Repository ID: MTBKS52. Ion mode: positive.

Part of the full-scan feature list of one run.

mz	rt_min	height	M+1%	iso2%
787.166	3.46	9.7e1	-	-
611.113	3.51	1.6e2	-	-
347.114	3.55	1.2e2	-	-
279.128	3.56	1.3e2	-	-
438.165	3.57	2.1e2	-	-
582.112	3.60	2.6e3	29	-
1161.190	3.60	3.4e2	53	-
563.102	3.60	1.8e2	-	-
580.098	3.60	1.6e2	-	-
613.095	3.60	1.2e2	-	-
579.089	3.62	9.3e1	-	-
177.053	3.64	1.3e2	-	-
727.151	3.65	1.1e2	-	-
401.138	3.70	1.5e2	-	-
243.044	3.71	1.0e2	-	-
408.159	3.76	1.9e2	-	-
595.121	3.78	6.0e2	28	-
581.091	3.81	6.0e3	-	-
582.112	3.81	2.7e3	30	7
613.098	3.81	1.3e2	-	-
579.090	3.81	9.6e1	-	-
408.157	3.85	2.2e2	-	-
563.105	3.85	1.6e2	40	-
1161.185	3.86	2.7e2	62	29
563.097	3.86	2.0e2	33	-
580.104	3.86	1.7e2	-	-
245.179	3.86	2.1e2	-	-
1145.194	3.87	2.6e2	61	-
1710.278	3.87	1.0e2	-	-
1183.117	3.88	9.8e1	-	-
566.117	3.89	4.1e3	31	7
547.104	3.89	3.7e2	-	-
1129.202	3.89	2.7e2	58	-
1694.292	3.89	1.3e2	-	-
548.114	3.89	1.2e2	-	-
233.079	3.90	9.6e1	-	-
665.026	3.92	1.3e2	-	-
612.122	3.92	4.1e3	35	9
449.080	3.92	3.1e2	-	-
610.106	3.92	2.1e2	-	-
664.023	3.92	1.4e2	-	-
1274.106	3.92	1.1e2	92	-
1221.208	3.93	1.7e2	67	-
643.104	3.93	1.7e2	24	-
609.101	3.93	1.2e2	-	-
515.105	3.94	1.8e2	-	-
757.159	3.97	2.0e2	40	-
727.151	3.97	1.1e2	-	-
595.121	4.00	5.5e2	32	-
355.047	4.00	4.0e2	21	6
581.114	4.00	2.0e2	-	-
725.960	4.00	1.1e2	64	-
337.026	4.01	1.8e3	-	-
338.041	4.01	5.3e2	-	-
209.149	4.03	1.1e2	-	-
652.759	4.03	1.6e2	70	-
566.117	4.06	3.4e3	32	6
245.178	4.06	2.4e2	-	-
547.107	4.07	3.0e2	-	-
957.058	4.07	9.2e1	32	-
340.055	4.08	8.9e2	-	-
727.147	4.08	3.1e2	40	-
341.065	4.08	2.5e2	-	-
729.989	4.08	2.2e2	59	21
1069.032	4.08	1.1e2	-	-
677.093	4.08	9.1e1	-	-
437.965	4.09	1.1e2	18	-
611.116	4.10	2.3e2	-	-
449.072	4.12	2.4e3	-	-
450.082	4.12	7.7e2	-	-
448.073	4.12	1.2e2	-	-
1129.207	4.15	3.5e2	58	-
1183.113	4.15	1.5e2	-	-
566.638	4.15	1.3e2	-	-
587.091	4.15	1.1e2	30	34
565.078	4.16	6.8e3	-	-
566.114	4.16	4.8e3	36	7
547.104	4.16	6.2e2	31	8
1693.285	4.16	3.5e2	-	-
655.140	4.23	1.5e2	40	-
237.186	4.25	9.6e1	-	-
649.037	4.27	1.8e2	33	28
648.028	4.28	2.1e2	-	-
597.366	4.28	2.1e2	-	-
1784.314	4.28	1.2e2	-	-
596.123	4.29	6.1e3	40	9
433.086	4.29	7.7e2	24	-
1242.120	4.29	2.0e2	87	48
596.875	4.29	2.0e2	-	-
595.830	4.29	1.8e2	-	-
617.102	4.30	1.1e2	-	-
339.068	4.32	1.0e2	-	-
338.069	4.33	3.4e2	-	-
480.189	4.34	9.2e2	28	-
179.069	4.38	1.4e2	-	-
758.140	4.39	3.7e3	33	9
565.115	4.39	5.7e2	33	8
756.127	4.39	9.6e1	-	-
771.149	4.40	1.1e2	40	-
787.142	4.41	6.2e3	36	12
